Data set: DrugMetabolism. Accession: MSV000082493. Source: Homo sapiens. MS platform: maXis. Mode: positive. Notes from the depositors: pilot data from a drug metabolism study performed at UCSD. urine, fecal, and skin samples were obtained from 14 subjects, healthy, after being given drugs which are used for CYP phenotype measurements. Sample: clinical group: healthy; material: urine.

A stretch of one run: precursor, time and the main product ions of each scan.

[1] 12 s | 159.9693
151.996 21
148.959 21
139.011 21
135.968 31
130.078 33
128.024 22
117.968 21
100.070 100
90.975 23
84.077 84

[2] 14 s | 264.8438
263.121 14
223.037 9
203.055 15
196.874 16
158.919 7
152.019 100
122.922 7
122.064 8
114.889 18
112.892 33

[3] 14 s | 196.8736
196.874 62
194.061 4
154.969 2
138.047 3
137.038 7
136.074 3
136.044 100
136.018 2
112.890 4

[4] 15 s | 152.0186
152.018 51
137.023 6
128.015 6
124.077 5
107.013 5
88.023 4
87.071 4
83.014 4
77.077 9
76.069 100

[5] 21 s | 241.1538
241.154 100
205.071 2
196.088 3
195.071 3
178.047 2
177.038 4
165.061 3
160.028 1
159.027 6
141.014 4

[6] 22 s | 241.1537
241.154 100
222.098 3
205.069 7
196.082 4
177.038 4
165.055 3
160.029 3
159.026 24
141.015 19
131.027 4

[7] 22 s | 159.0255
159.026 100
141.020 2
118.081 3
113.075 3
113.017 8
112.002 2
103.030 8
100.071 3
99.001 3
85.022 30

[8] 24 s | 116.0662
116.066 100
99.062 3
99.038 23
98.056 2

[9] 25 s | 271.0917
271.093 46
192.043 8
150.100 2
140.048 14
140.030 6
139.046 100
133.035 3
122.125 3
122.016 10
85.024 2

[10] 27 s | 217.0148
217.016 15
199.106 25
193.026 14
176.113 13
175.107 56
157.094 44
137.057 74
129.120 11
129.093 20
112.072 100

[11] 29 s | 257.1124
257.112 100
242.091 2
241.084 4
240.083 24
224.064 2
210.128 2
125.088 2
125.066 11
99.037 2
82.054 3

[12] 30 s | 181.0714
181.069 100
167.042 72
165.073 33
162.054 45
159.969 68
159.005 35
141.955 34
139.066 38
133.076 50
121.058 29

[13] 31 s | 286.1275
286.128 100
269.125 6
262.077 6
227.055 28
210.053 7
209.042 47
195.072 6
126.919 6
125.017 17
85.023 16

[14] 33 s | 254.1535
239.146 17
226.964 17
213.142 22
195.113 100
194.124 26
178.085 17
139.976 17
127.039 31
115.036 19
84.072 34

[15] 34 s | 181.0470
181.049 100
159.969 16
154.049 7
153.049 24
149.019 25
145.094 7
141.957 9
141.002 9
139.970 9
125.056 9

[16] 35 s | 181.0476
181.049 100
165.105 4
163.057 4
159.964 5
153.052 8
153.005 6
149.018 16
141.954 5
124.028 4
93.027 4

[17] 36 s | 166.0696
166.069 100
152.066 5
151.116 3
150.053 5
149.058 6
143.995 4
136.073 9
122.028 5
110.027 6
84.953 16

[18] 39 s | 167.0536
167.053 100
149.055 2
131.045 1
121.078 5
120.076 38
110.028 4
84.953 1

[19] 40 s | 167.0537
167.054 100
149.058 3
131.047 1
121.079 7
120.076 43
110.030 5
107.044 1
103.048 1

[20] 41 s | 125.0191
125.018 100
102.964 13
97.020 20
84.951 4
79.011 8

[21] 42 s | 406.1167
406.118 68
375.104 6
343.126 100
306.946 9
292.900 8
287.103 5
272.986 6
166.085 58
149.057 7
136.073 6

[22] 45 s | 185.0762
185.076 100
181.029 8
181.009 6
178.978 6
170.072 14
163.935 13
160.967 9
139.071 11
126.952 8
108.946 6

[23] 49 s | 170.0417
170.043 95
153.039 11
152.029 43
142.093 4
136.922 5
125.038 9
124.035 78
124.008 6
95.080 6
95.008 100

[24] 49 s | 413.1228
413.127 62
294.099 10
278.065 12
260.056 14
242.046 38
162.021 13
137.058 9
136.057 100
130.047 31
97.022 27

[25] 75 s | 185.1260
185.126 100
181.947 1
154.937 1
143.114 21
127.089 3
126.087 36
125.103 13
101.072 1
100.071 2
98.055 1

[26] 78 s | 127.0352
127.035 100
102.966 4
99.038 13
84.951 5
81.026 4

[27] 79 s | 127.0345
127.035 100
109.021 3
99.037 16
84.953 7
81.026 4

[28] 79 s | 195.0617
195.065 47
154.938 11
154.054 8
153.051 100
151.068 10
150.003 5
133.085 14
125.054 20
121.017 5
105.039 6

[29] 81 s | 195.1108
195.112 100
190.950 7
172.959 8
170.927 6
153.053 87
136.926 10
125.055 11
121.025 14
93.027 14
89.055 8

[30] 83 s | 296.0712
296.072 15
248.996 4
236.012 5
231.083 5
230.922 4
197.062 9
168.028 8
167.025 100
130.047 29
88.039 6
